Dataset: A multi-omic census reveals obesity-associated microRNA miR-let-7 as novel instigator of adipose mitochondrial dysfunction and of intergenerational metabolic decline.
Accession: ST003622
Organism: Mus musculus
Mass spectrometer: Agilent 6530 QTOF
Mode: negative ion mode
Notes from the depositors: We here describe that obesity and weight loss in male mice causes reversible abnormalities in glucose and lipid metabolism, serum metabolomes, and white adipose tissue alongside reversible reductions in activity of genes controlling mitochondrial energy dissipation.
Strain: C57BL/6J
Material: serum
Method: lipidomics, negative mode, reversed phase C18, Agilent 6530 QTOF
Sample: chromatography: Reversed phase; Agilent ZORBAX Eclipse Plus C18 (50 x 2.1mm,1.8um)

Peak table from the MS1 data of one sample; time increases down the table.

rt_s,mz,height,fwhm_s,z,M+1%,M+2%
173,633.035,1.2e3,8,-,-,-
174,423.150,1.7e3,6,-,-,-
174,493.335,1.2e3,6,-,-,-
174,464.017,1.1e3,6,-,-,-
174,121.031,1.6e3,29,-,-,-
174,475.210,1.3e3,20,-,-,-
175,636.422,1.5e3,6,1,49,-
175,397.229,1.6e3,4,-,-,-
175,373.010,1.3e3,9,-,-,-
175,473.282,1.2e3,4,-,-,-
176,627.016,2.2e3,8,1,26,-
176,490.281,1.9e3,21,-,-,-
176,703.003,1.2e3,6,-,-,-
176,203.028,1.0e3,15,-,-,-
177,545.014,2.5e3,11,-,-,-
177,508.354,2.1e3,7,-,-,-
177,422.141,1.7e3,8,-,-,-
177,709.019,1.4e3,7,-,-,-
177,538.997,1.3e3,10,-,-,-
177,621.001,1.1e3,10,-,-,-
177,456.995,1.1e3,7,-,-,-
177,551.032,1.9e3,9,-,-,-
177,217.122,1.8e3,10,-,-,-
178,158.938,1.3e3,6,-,-,-
178,389.288,2.3e3,37,-,-,-
178,233.028,1.5e3,8,-,-,-
178,195.084,1.1e3,2,-,-,-
178,624.388,1.1e3,7,-,-,-
179,576.427,1.8e3,6,-,-,-
179,311.169,1.4e3,20,-,-,-
179,277.188,1.8e3,13,-,-,-
179,358.997,1.5e3,41,-,-,-
179,687.416,1.5e3,3,1,50,-
179,171.098,1.3e3,8,-,-,-
180,639.455,2.0e3,7,1,43,-
180,823.236,1.5e3,10,-,-,-
180,335.032,1.3e3,26,-,-,-
180,721.461,1.1e3,5,-,-,-
180,577.422,1.1e3,6,-,-,-
180,557.453,2.4e3,6,1,33,-
